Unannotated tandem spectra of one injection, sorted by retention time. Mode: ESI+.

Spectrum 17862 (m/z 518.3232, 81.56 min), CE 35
**major [over 50%]** 500.5354 / 501.5208
**moderate [15 to 50%]** 184.0231
**minor [up to 15%]** 468.3800

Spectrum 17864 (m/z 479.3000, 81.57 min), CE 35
**major [over 50%]** 461.4698
**moderate [15 to 50%]** 460.8402
**minor [up to 15%]** 182.0047 / 246.3034 / 247.1878 / 261.2749 / 267.9462 / 337.2318 / 360.1239 / 375.3932 / 413.3371 / 418.0503 / 435.9962 / 443.4828

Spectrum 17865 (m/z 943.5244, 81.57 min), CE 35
**major [over 50%]** 705.3448 / 739.6023 / 836.5298 / 851.1963 / 869.0563 / 899.6463 / 925.6037
**moderate [15 to 50%]** 666.0410 / 796.6673 / 831.1573 / 844.8203 / 846.8261 / 854.7595 / 879.6756

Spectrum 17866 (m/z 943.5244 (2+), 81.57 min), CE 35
**major [over 50%]** 1837.3085 / 1858.8610 / 1864.4955 / 1868.6176 / 1871.0594
**moderate [15 to 50%]** 885.4302 / 913.6320 / 927.7336 / 1786.3451 / 1806.9091 / 1836.1930 / 1839.5697 / 1849.4236 / 1883.6306

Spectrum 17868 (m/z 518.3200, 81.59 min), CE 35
**major [over 50%]** 500.3578
**moderate [15 to 50%]** 184.0791

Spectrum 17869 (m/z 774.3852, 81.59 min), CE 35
**major [over 50%]** 365.2093 / 512.1691 / 513.3157
**moderate [15 to 50%]** 337.3938 / 366.2385 / 410.2033 / 411.2065
**minor [up to 15%]** 263.1698 / 338.2325 / 495.1738 / 659.0965 / 682.8450 / 729.5934 / 757.5035

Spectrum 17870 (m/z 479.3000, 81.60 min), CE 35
**major [over 50%]** 461.2609
**minor [up to 15%]** 246.2873 / 375.2554 / 411.9026 / 418.2766 / 427.2426 / 456.4889

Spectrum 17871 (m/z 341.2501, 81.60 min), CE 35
**major [over 50%]** 323.3315
**minor [up to 15%]** 121.0004 / 191.2328 / 271.0400 / 305.2539

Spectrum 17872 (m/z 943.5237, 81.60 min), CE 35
**major [over 50%]** 416.2670 / 702.8301 / 778.4728 / 830.5175 / 925.4521
**moderate [15 to 50%]** 599.7191 / 726.1120 / 743.2905 / 766.6491 / 870.8377 / 908.8582
**minor [up to 15%]** 386.1525

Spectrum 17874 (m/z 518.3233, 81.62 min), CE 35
**major [over 50%]** 500.3611
**minor [up to 15%]** 184.0673

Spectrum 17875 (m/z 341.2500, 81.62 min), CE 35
**major [over 50%]** 323.2380
**minor [up to 15%]** 109.0659 / 135.1550 / 161.1409 / 247.2201 / 305.1504

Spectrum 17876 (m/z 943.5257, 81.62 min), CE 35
**major [over 50%]** 745.3602 / 859.2004 / 925.6412
**moderate [15 to 50%]** 363.3229 / 440.3339 / 599.3815 / 785.6417 / 845.5467 / 866.3192 / 897.7457
**minor [up to 15%]** 406.2181 / 809.8947 / 883.7089 / 906.5089

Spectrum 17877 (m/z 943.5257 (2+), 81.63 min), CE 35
**major [over 50%]** 1857.6525
**moderate [15 to 50%]** 1788.7811 / 1881.1046
**minor [up to 15%]** 375.3229 / 409.4268 / 620.2615 / 780.0825 / 879.3364 / 907.8133 / 1734.0406 / 1785.2107 / 1801.8458 / 1834.8993 / 1861.1544

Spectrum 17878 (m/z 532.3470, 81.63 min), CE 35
**major [over 50%]** 353.1946 / 514.4404
**moderate [15 to 50%]** 335.3405 / 487.5310 / 497.5014 / 515.1379
**minor [up to 15%]** 261.2166 / 274.1816 / 399.3505 / 435.8031 / 474.5677 / 476.2382 / 500.1708 / 503.0692

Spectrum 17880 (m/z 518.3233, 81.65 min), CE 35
**major [over 50%]** 500.4296
**moderate [15 to 50%]** 184.0200

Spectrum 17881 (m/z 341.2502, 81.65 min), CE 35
**major [over 50%]** 323.3728
**minor [up to 15%]** 123.0140 / 135.0123 / 149.1196 / 195.0249 / 245.2982 / 247.2016 / 271.2542 / 332.6566

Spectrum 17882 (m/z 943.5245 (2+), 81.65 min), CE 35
**major [over 50%]** 1858.0328 / 1874.4200
**moderate [15 to 50%]** 927.3787
**minor [up to 15%]** 577.0325 / 702.7991 / 713.2002 / 807.4855 / 814.6419 / 885.6535 / 907.9622 / 915.6533 / 1112.6926 / 1173.0714 / 1862.6166

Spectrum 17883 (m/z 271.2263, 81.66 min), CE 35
**major [over 50%]** 253.0604
**minor [up to 15%]** 124.9981 / 149.1409 / 158.1486 / 183.0114 / 211.0858 / 214.8904 / 235.2708 / 236.8219 / 240.1765 / 243.0700 / 254.1333

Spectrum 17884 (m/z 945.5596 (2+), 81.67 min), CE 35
**major [over 50%]** 1888.8112
**moderate [15 to 50%]** 1863.7556
**minor [up to 15%]** 886.1476 / 906.3946 / 908.3625 / 985.3728 / 1006.5226 / 1083.7126 / 1478.9127 / 1816.4484 / 1817.3528 / 1821.8054 / 1852.4890 / 1867.4894

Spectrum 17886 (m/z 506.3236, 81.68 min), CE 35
**major [over 50%]** 488.5195
**moderate [15 to 50%]** 184.0067
**minor [up to 15%]** 344.3487 / 470.0638 / 487.8943

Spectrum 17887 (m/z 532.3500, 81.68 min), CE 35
**major [over 50%]** 353.3756 / 515.0297
**moderate [15 to 50%]** 263.1464 / 311.1450 / 335.3952 / 347.7742 / 497.2999 / 514.3891
**minor [up to 15%]** 300.2375 / 356.2051 / 487.3307 / 488.6537 / 517.0306 / 523.5376

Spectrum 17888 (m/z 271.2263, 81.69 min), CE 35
**major [over 50%]** 253.2238
**minor [up to 15%]** 152.9761 / 157.1522 / 158.0640 / 211.2602 / 215.0909 / 217.1695 / 225.2182 / 235.2074 / 243.0828 / 248.3130 / 250.2432

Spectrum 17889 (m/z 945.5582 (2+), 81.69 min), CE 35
**major [over 50%]** 908.4207 / 1798.0690 / 1851.5780
**moderate [15 to 50%]** 808.5828 / 828.5352 / 906.8647 / 985.7029 / 1041.4824 / 1061.5829 / 1478.4559 / 1668.9103 / 1812.6622 / 1837.8473 / 1877.0144

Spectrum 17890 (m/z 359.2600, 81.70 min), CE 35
**major [over 50%]** 341.3648
**minor [up to 15%]** 211.0583 / 251.2502 / 313.3701 / 338.3326 / 342.4113

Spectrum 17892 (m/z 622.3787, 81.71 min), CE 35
**major [over 50%]** 425.1877
**minor [up to 15%]** 381.7949 / 389.4778 / 407.2394 / 491.3733 / 509.6066 / 551.1019 / 573.2254 / 576.1039 / 587.1019 / 589.3763 / 597.4243 / 603.7033 / 604.4146

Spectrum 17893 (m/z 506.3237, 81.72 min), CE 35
**major [over 50%]** 488.5488
**moderate [15 to 50%]** 184.0683 / 487.9247
**minor [up to 15%]** 341.3021 / 344.3140 / 371.8368 / 375.0900 / 428.0631 / 445.3813 / 446.4676 / 497.7584

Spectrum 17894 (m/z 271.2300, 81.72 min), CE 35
**major [over 50%]** 253.1343
**moderate [15 to 50%]** 235.1615
**minor [up to 15%]** 148.9322 / 153.0223 / 154.0475 / 157.9237 / 171.0270 / 210.9309 / 213.9626 / 215.1876 / 225.1944 / 243.1372 / 264.8369

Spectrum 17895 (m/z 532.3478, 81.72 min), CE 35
**major [over 50%]** 353.3004
**moderate [15 to 50%]** 261.2303 / 514.5361 / 515.1806 / 520.2300 / 523.5388
**minor [up to 15%]** 271.1674 / 375.3106 / 385.4175 / 389.0228 / 394.9802 / 401.3627 / 496.7933 / 497.4198

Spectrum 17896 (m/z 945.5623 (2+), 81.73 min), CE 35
**major [over 50%]** 1827.8527 / 1854.7751
**moderate [15 to 50%]** 883.5887 / 908.4255 / 1006.1216 / 1118.9097 / 1119.7200 / 1155.3959 / 1337.7159 / 1731.9679 / 1763.7772 / 1865.9672 / 1867.3864
**minor [up to 15%]** 985.3792

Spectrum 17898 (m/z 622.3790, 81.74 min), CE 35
**major [over 50%]** 425.1725
**moderate [15 to 50%]** 603.8701
**minor [up to 15%]** 295.1754 / 361.3712 / 389.4515 / 407.4730 / 464.1355 / 477.0698 / 491.0574 / 508.8506 / 509.4752 / 561.4119 / 604.5972 / 613.8548

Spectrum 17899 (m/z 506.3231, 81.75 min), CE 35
**major [over 50%]** 488.4039
**minor [up to 15%]** 184.0341 / 341.1406 / 375.3160 / 435.8531 / 446.4498 / 470.2925 / 496.9856

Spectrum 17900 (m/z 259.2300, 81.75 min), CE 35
**major [over 50%]** 241.1281
**minor [up to 15%]** 88.0061 / 137.9009 / 142.1326 / 161.1510 / 170.9757 / 173.1488 / 185.0959 / 198.9831 / 202.0323 / 213.1412 / 214.8799 / 229.1720 / 241.9675

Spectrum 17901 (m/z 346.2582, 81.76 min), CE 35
**major [over 50%]** 328.1702
**moderate [15 to 50%]** 185.1488 / 211.1908 / 214.9784 / 251.2161 / 261.1131 / 329.1800 / 336.4003 / 337.1331 / 340.0956
**minor [up to 15%]** 193.0013 / 269.2274 / 275.3103 / 288.2355

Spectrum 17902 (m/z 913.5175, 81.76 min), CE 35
**major [over 50%]** 728.1659 / 827.1517 / 855.9944 / 877.2985 / 901.1508
**moderate [15 to 50%]** 723.9529 / 735.4559 / 754.8826 / 808.5321 / 824.8085 / 826.1638 / 845.5735 / 894.5593 / 895.5225

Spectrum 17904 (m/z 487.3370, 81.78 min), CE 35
**major [over 50%]** 356.2627
**moderate [15 to 50%]** 469.2388
**minor [up to 15%]** 328.1323 / 468.2918

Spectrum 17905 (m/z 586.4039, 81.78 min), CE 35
**major [over 50%]** 245.2369 / 342.3169 / 568.3961
**moderate [15 to 50%]** 359.3784 / 455.2400 / 511.1255 / 533.6274 / 541.3901 / 547.3847 / 567.5583 / 578.1168
**minor [up to 15%]** 212.1579 / 405.4079 / 569.4890

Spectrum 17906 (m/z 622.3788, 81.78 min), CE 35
**major [over 50%]** 425.2780
**moderate [15 to 50%]** 509.0784 / 604.4155
**minor [up to 15%]** 199.1761 / 353.3793 / 371.3277 / 378.0648 / 392.0441 / 407.3551 / 424.6636 / 438.3030 / 442.3551 / 534.4169 / 605.2797

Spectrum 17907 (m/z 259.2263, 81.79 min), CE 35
**major [over 50%]** 241.0751
**moderate [15 to 50%]** 231.1791 / 250.8052
**minor [up to 15%]** 86.0706 / 142.0854 / 147.0188 / 159.1867 / 184.9529 / 214.8959 / 222.9182 / 227.8661 / 241.8442 / 250.1723 / 253.8771

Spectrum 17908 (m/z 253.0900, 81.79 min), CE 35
**major [over 50%]** 235.1882
**moderate [15 to 50%]** 151.0104
**minor [up to 15%]** 111.0566 / 138.9599 / 142.9987 / 147.0890 / 179.1371 / 193.0930 / 210.9151 / 217.1701 / 223.9558 / 225.2431

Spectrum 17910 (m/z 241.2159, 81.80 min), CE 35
**major [over 50%]** 223.1999
**moderate [15 to 50%]** 205.1849
**minor [up to 15%]** 143.0085 / 149.1413 / 157.0641 / 171.0401 / 185.1234 / 195.1696

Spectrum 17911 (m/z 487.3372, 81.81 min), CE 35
**major [over 50%]** 356.1368
**minor [up to 15%]** 328.2339 / 468.5374 / 469.2429

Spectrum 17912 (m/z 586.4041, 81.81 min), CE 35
**major [over 50%]** 245.1310 / 342.0930 / 455.2533 / 568.4446
**moderate [15 to 50%]** 513.4932 / 567.7444
**minor [up to 15%]** 193.1245 / 400.8924 / 412.1659 / 413.3936 / 451.0649 / 535.9665 / 550.2746 / 551.3592

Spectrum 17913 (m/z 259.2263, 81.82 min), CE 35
**major [over 50%]** 231.0074 / 241.0614
**moderate [15 to 50%]** 91.0169 / 158.9223 / 170.0276 / 198.9579 / 216.9496 / 244.0962
**minor [up to 15%]** 86.0537 / 127.1189 / 127.9411 / 171.0461 / 242.0958 / 250.0471

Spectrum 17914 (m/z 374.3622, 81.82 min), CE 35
**major [over 50%]** 326.4056 / 356.3765
**minor [up to 15%]** 243.0709 / 339.2238 / 343.3243 / 357.1802 / 365.1674

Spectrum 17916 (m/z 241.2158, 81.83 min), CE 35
**major [over 50%]** 223.1183
**moderate [15 to 50%]** 205.1492
**minor [up to 15%]** 157.0927 / 171.0665 / 185.0621 / 199.0617

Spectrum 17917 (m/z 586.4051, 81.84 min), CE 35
**major [over 50%]** 568.4474
**moderate [15 to 50%]** 244.9346 / 315.3404 / 342.0766 / 455.1261 / 567.3921 / 577.6522
**minor [up to 15%]** 294.2383 / 400.8008 / 402.3063 / 419.4470 / 465.4280 / 469.3217 / 537.3566

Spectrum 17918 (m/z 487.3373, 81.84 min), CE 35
**major [over 50%]** 356.2707
**moderate [15 to 50%]** 469.1023
**minor [up to 15%]** 327.9825 / 469.7297

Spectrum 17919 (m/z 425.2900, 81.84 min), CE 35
**major [over 50%]** 263.1809 / 389.3952 / 407.3483
**moderate [15 to 50%]** 243.1933 / 245.2227 / 261.2525 / 265.1317 / 329.1019 / 353.3015 / 359.3441 / 361.3813 / 371.4091 / 380.1894 / 386.6604

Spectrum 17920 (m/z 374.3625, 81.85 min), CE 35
**major [over 50%]** 122.0326 / 227.0637 / 243.1077 / 325.1376 / 338.4074 / 368.8116
**moderate [15 to 50%]** 192.9817 / 199.0857 / 280.2698 / 309.2711 / 318.1552 / 323.0789 / 339.2593 / 364.8410

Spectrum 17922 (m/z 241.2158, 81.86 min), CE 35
**major [over 50%]** 223.1063
**moderate [15 to 50%]** 205.1896
**minor [up to 15%]** 108.9983 / 128.9419 / 139.0847 / 143.0832 / 157.0108 / 171.0247 / 185.1189 / 195.1374 / 213.1532

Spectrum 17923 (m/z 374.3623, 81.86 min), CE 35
**major [over 50%]** 326.3674 / 356.4002
**minor [up to 15%]** 330.2354 / 332.8235 / 338.2784 / 339.3529 / 360.4185

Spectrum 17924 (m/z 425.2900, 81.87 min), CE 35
**major [over 50%]** 407.3128
**moderate [15 to 50%]** 245.2111 / 261.1863 / 263.2031 / 353.1257 / 371.3893 / 389.2008
**minor [up to 15%]** 145.0079 / 187.0901 / 259.2219 / 264.9428 / 327.3878 / 363.9565 / 413.3763

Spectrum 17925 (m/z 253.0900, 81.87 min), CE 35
**major [over 50%]** 235.1775
**minor [up to 15%]** 121.0325 / 133.0251 / 150.9175 / 163.0259 / 182.1874 / 183.2253 / 193.1562 / 210.9298 / 211.7809

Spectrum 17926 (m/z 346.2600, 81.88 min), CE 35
**major [over 50%]** 225.2011 / 329.0721
**moderate [15 to 50%]** 141.1112 / 144.9875 / 191.1662 / 214.9254 / 238.8481 / 240.9518 / 297.1913 / 310.3197 / 311.1911 / 314.8389 / 328.0665 / 337.0507

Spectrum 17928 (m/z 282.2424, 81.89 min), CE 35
**major [over 50%]** 135.9953
**moderate [15 to 50%]** 241.0367 / 246.2863 / 251.2555 / 264.0736 / 265.1976
**minor [up to 15%]** 124.1546 / 150.0161 / 240.2698 / 262.2319 / 273.2883

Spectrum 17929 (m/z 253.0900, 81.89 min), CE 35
**major [over 50%]** 235.0781
**moderate [15 to 50%]** 150.9392 / 179.2037 / 217.2048
**minor [up to 15%]** 104.9904 / 110.9100 / 114.9489 / 143.9282 / 154.9845 / 166.0820 / 169.8947 / 175.0845 / 197.1935 / 213.1593

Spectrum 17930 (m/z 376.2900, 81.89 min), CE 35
**major [over 50%]** 327.3938 / 341.2105 / 357.7518 / 358.6700
**moderate [15 to 50%]** 322.0638 / 352.7578
**minor [up to 15%]** 167.1926 / 202.9153 / 296.3588 / 311.8019 / 340.3871

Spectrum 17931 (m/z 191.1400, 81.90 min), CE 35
**major [over 50%]** 173.0394
**moderate [15 to 50%]** 120.9486 / 133.0668 / 134.9881 / 147.0882
**minor [up to 15%]** 82.9611 / 107.0052 / 131.0490 / 145.0992 / 149.0645 / 158.0065 / 163.1186

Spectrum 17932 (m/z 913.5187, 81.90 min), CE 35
**major [over 50%]** 856.2061 / 895.4684
**moderate [15 to 50%]** 633.0047 / 713.7599 / 742.6673 / 776.3145 / 842.1396 / 846.4290 / 847.3732 / 851.5583 / 872.3354 / 877.8998 / 879.6623 / 883.4406

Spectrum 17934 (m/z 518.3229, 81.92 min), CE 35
**major [over 50%]** 500.4338 / 501.4708
**moderate [15 to 50%]** 184.0226
**minor [up to 15%]** 268.2769 / 419.9822 / 455.9534 / 482.4691 / 487.7222 / 506.5032

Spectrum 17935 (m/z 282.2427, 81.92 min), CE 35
**major [over 50%]** 136.1734 / 246.1920 / 251.2057 / 264.1380
**moderate [15 to 50%]** 149.1534 / 182.2262 / 190.9240 / 240.3015 / 253.9548

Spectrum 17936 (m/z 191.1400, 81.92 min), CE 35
**major [over 50%]** 173.0587
**moderate [15 to 50%]** 107.0016 / 120.9965 / 133.0071 / 135.0730
**minor [up to 15%]** 69.0230 / 82.9450 / 119.0160 / 131.0262 / 145.0662 / 147.0902 / 149.0520 / 157.9013 / 163.1718

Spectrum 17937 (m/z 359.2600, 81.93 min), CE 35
**major [over 50%]** 341.1534
**minor [up to 15%]** 150.8358 / 197.0936 / 228.1385 / 247.2367 / 265.2817 / 267.1893 / 309.9799 / 315.0611 / 323.1547 / 331.2457 / 349.8441 / 352.7486

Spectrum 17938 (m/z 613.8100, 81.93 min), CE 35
**major [over 50%]** 400.8841 / 432.3480 / 595.7762 / 596.4214
**moderate [15 to 50%]** 181.1132 / 298.0906 / 383.9696 / 397.3015 / 398.3862 / 412.0035 / 425.2152 / 426.4263 / 535.0657 / 536.6895

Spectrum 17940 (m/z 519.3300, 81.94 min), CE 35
**major [over 50%]** 501.4142
**moderate [15 to 50%]** 184.0966 / 500.4708
**minor [up to 15%]** 185.1616 / 326.2739 / 352.2654 / 486.1165

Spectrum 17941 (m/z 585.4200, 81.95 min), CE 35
**major [over 50%]** 567.1887
**moderate [15 to 50%]** 398.3719 / 412.2587 / 429.2678 / 541.4442 / 549.4665 / 554.4672 / 566.3442 / 576.0220
**minor [up to 15%]** 438.2328 / 520.7784 / 533.3022 / 536.4419 / 563.0443

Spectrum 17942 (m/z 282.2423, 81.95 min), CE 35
**major [over 50%]** 150.1565 / 166.0558 / 217.2234
**moderate [15 to 50%]** 112.0335 / 189.2292 / 241.0083

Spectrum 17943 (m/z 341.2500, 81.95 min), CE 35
**major [over 50%]** 325.2049
**minor [up to 15%]** 151.0861 / 166.0716 / 183.1281 / 280.0278 / 294.0512 / 315.0591 / 326.2977

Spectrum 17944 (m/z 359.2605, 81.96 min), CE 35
**major [over 50%]** 341.2588
**moderate [15 to 50%]** 251.2316
**minor [up to 15%]** 205.1365 / 212.8520 / 243.9237 / 291.3383 / 298.6863 / 327.9219 / 350.1308

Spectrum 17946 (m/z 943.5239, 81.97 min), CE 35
**major [over 50%]** 775.5449 / 781.4945 / 814.5248 / 849.3713 / 860.0438 / 878.8240 / 894.2961 / 899.0629 / 911.8384 / 925.0550 / 925.9212
**moderate [15 to 50%]** 516.2750 / 707.3268 / 908.8205

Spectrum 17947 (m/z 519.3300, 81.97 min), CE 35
**major [over 50%]** 500.4376 / 501.3843
**minor [up to 15%]** 184.1258 / 272.3136 / 296.1615 / 314.3694 / 413.2612 / 449.5063

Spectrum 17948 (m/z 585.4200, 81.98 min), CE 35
**major [over 50%]** 412.1061 / 420.3346 / 567.5364
**moderate [15 to 50%]** 487.8574 / 522.3625 / 539.3355 / 550.4233 / 563.3621
**minor [up to 15%]** 454.2931 / 521.1357 / 568.3652

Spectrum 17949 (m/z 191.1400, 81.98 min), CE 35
**major [over 50%]** 173.1316
**moderate [15 to 50%]** 120.9443 / 133.0122 / 135.0898 / 147.0581 / 149.0733
**minor [up to 15%]** 82.8773 / 106.9588 / 131.0798 / 145.1462 / 158.0516 / 163.1196 / 175.9840

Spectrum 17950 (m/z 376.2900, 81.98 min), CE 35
**major [over 50%]** 226.2228
**moderate [15 to 50%]** 313.3186 / 328.3592
**minor [up to 15%]** 122.1647 / 161.1283 / 259.1151 / 260.9360 / 294.3164 / 319.0277 / 331.3893 / 341.3497 / 359.2977 / 364.2341 / 369.8482

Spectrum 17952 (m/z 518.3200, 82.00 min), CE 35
**major [over 50%]** 500.4708
**moderate [15 to 50%]** 184.0137
**minor [up to 15%]** 488.8290 / 505.1382 / 508.8670

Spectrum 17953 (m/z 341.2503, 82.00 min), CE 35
**major [over 50%]** 323.3596
**minor [up to 15%]** 160.9694 / 245.2164 / 247.2559 / 299.2502 / 305.2100 / 313.2756

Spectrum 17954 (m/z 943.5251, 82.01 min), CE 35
**major [over 50%]** 902.6255 / 925.7374
**moderate [15 to 50%]** 581.2196 / 599.4689 / 714.5679 / 797.7292 / 810.1035 / 829.9410 / 855.5617 / 897.1074 / 899.2955 / 921.7737 / 923.2672
**minor [up to 15%]** 924.7703

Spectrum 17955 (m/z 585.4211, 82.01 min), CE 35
**major [over 50%]** 412.3807
**moderate [15 to 50%]** 398.1558 / 483.3835 / 500.8339 / 566.5699 / 567.6808 / 568.4901
**minor [up to 15%]** 384.0813 / 429.3243 / 481.1365 / 503.7399 / 517.2493 / 550.4905 / 576.9090

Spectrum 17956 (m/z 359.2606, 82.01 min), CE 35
**major [over 50%]** 341.1834
**moderate [15 to 50%]** 251.2262
**minor [up to 15%]** 146.9214 / 228.0277 / 265.2726 / 304.6982 / 313.1876 / 323.2589 / 335.6872 / 337.8414 / 342.0507 / 349.6774

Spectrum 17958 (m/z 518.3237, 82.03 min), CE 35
**major [over 50%]** 500.4456
**moderate [15 to 50%]** 183.9767
**minor [up to 15%]** 509.2208

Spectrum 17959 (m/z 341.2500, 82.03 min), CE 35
**major [over 50%]** 323.3662
**minor [up to 15%]** 121.0802 / 135.0563 / 217.1158 / 299.2393

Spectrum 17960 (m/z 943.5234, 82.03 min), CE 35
**major [over 50%]** 670.5202 / 871.3718 / 921.5215 / 928.3251
**moderate [15 to 50%]** 319.0453 / 513.2970 / 721.9873 / 780.7698 / 781.4240 / 874.6951 / 924.7112 / 925.7360

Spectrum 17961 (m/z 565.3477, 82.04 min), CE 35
**major [over 50%]** 384.1793
**minor [up to 15%]** 254.2114 / 356.1498 / 366.1470 / 536.7509 / 547.0479

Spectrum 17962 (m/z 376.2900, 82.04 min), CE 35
**major [over 50%]** 226.1967 / 341.4182 / 357.7059
**moderate [15 to 50%]** 278.1159 / 339.8278 / 354.3396 / 366.7597
**minor [up to 15%]** 165.1163 / 179.1641 / 187.8962 / 244.8811 / 252.8831 / 340.7985 / 363.7425

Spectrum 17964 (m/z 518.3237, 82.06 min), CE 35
**major [over 50%]** 500.3903
**moderate [15 to 50%]** 184.0428

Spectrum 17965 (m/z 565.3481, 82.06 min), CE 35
**major [over 50%]** 384.2388
**minor [up to 15%]** 356.1022 / 366.2789 / 546.6340 / 547.4402 / 555.7991

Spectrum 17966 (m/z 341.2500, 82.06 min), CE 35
**major [over 50%]** 323.3565
**minor [up to 15%]** 147.0266 / 149.0888 / 160.9234 / 247.3113 / 299.2006 / 305.2767

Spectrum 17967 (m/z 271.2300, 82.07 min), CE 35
**major [over 50%]** 253.0811
**minor [up to 15%]** 135.1035 / 152.9387 / 158.0407 / 197.1893 / 201.2152 / 215.1548 / 235.0749 / 253.8839

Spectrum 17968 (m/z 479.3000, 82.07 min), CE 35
**major [over 50%]** 338.3587 / 461.4261
**moderate [15 to 50%]** 460.8025
**minor [up to 15%]** 253.2365 / 264.1671 / 281.3285 / 337.1958 / 362.0834 / 367.2589 / 412.2238 / 434.6642 / 443.4580 / 447.4088 / 470.0739

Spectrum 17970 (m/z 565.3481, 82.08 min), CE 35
**major [over 50%]** 384.2884
**minor [up to 15%]** 182.1511 / 338.7613 / 341.3719 / 356.0814 / 366.1648 / 546.1882

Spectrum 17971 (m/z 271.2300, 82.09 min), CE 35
**major [over 50%]** 253.1465
**moderate [15 to 50%]** 158.0539 / 225.2757 / 235.2356
**minor [up to 15%]** 111.8902 / 123.1340 / 140.9055 / 144.9963 / 153.0175 / 156.8839 / 212.8437 / 215.1739 / 217.2492 / 242.9978

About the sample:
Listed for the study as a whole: food metagenome, blank sample
Mass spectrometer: LTQ-FT (Thermo Fisher Scientific)
Run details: food: Natto; organism: food metagenome
Title: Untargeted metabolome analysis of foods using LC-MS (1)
